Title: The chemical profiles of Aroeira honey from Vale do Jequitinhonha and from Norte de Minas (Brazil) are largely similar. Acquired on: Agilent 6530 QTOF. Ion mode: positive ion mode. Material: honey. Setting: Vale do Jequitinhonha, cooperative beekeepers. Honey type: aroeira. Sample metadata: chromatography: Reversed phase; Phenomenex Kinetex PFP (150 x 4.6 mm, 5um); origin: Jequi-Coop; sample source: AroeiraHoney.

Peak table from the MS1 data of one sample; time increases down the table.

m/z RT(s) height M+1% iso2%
140.955 112 2.1e3 - -
125.927 112 1.7e3 - -
122.096 113 3.4e3 - -
279.160 113 2.6e3 - -
109.943 113 2.3e3 - -
124.039 113 1.1e3 - -
315.159 113 1.1e3 - -
429.239 113 1.1e3 - -
271.263 114 1.3e3 - -
106.972 114 1.1e3 - -
133.101 114 1.1e3 - -
121.099 114 1.1e3 - -
135.080 114 1.5e3 - -
151.029 114 1.2e3 - -
109.029 115 2.9e3 - -
100.957 117 1.1e3 - -
137.964 118 1.6e3 - -
126.968 118 1.0e3 - -
122.969 120 2.0e3 - -
122.053 121 1.4e3 - -
123.053 121 1.1e3 - -
114.066 122 1.1e3 - -
234.149 122 1.5e3 - -
371.318 123 1.1e3 - -
142.905 124 1.1e3 - -
166.959 124 2.8e3 - -
240.942 124 2.5e3 - -
116.932 124 2.1e3 - -
141.003 124 1.7e3 - -
109.945 125 2.3e3 - -
110.975 125 1.4e3 - -
347.133 125 4.7e3 19 20
121.029 125 4.3e3 - -
122.097 125 4.0e3 - -
297.240 125 4.0e3 - -
145.014 125 2.9e3 - -
363.112 125 2.8e3 - -
315.158 125 2.6e3 31 -
234.935 125 2.3e3 - -
190.908 125 2.2e3 - -
317.114 125 1.9e3 - -
261.044 125 1.8e3 - -
128.023 125 1.6e3 - -
249.044 125 1.6e3 - -
122.964 125 1.5e3 - -
171.874 125 1.5e3 - -
353.301 125 1.4e3 - -
379.284 125 1.4e3 - -
176.962 125 1.4e3 - -
204.982 125 1.3e3 - -
313.178 125 1.2e3 - -
213.960 125 1.2e3 - -
133.064 125 1.2e3 - -
176.929 125 1.1e3 - -
579.293 125 1.1e3 - -
214.917 126 4.0e3 - -
188.913 126 4.0e3 - -
329.173 126 3.9e3 25 -
393.297 126 3.7e3 24 -
127.024 126 3.4e3 - -
108.962 126 2.8e3 - -
179.902 126 2.5e3 - -
112.972 126 2.4e3 - -
429.240 126 2.4e3 - -
173.935 126 2.4e3 - -
273.186 126 2.2e3 - -
154.907 126 2.1e3 - -
143.969 126 2.1e3 - -
166.896 126 2.0e3 - -
143.055 126 1.7e3 - -
174.873 126 1.6e3 - -
943.991 126 1.6e3 - -
959.966 126 1.3e3 - -
104.941 126 1.3e3 - -
161.095 126 1.2e3 - -
175.930 126 1.2e3 - -
325.271 126 1.1e3 - -
132.903 126 1.1e3 - -
206.884 126 1.0e3 - -
172.873 126 4.5e3 - -
180.902 126 2.6e3 - -
161.980 126 2.2e3 - -
146.960 126 2.0e3 - -
167.895 126 1.6e3 - -
116.995 126 1.5e3 - -
105.034 126 1.5e3 - -
135.080 126 1.3e3 - -
255.267 126 1.3e3 - -
174.872 126 1.3e3 - -
170.874 126 1.3e3 - -
134.942 126 1.1e3 - -
441.299 126 1.1e3 - -
100.956 127 2.3e3 - -
179.071 127 1.8e3 - -
192.935 127 1.5e3 - -
132.004 127 1.5e3 - -
194.931 127 1.4e3 - -
123.043 127 1.3e3 - -
234.875 127 1.2e3 - -
152.980 128 1.4e3 - -
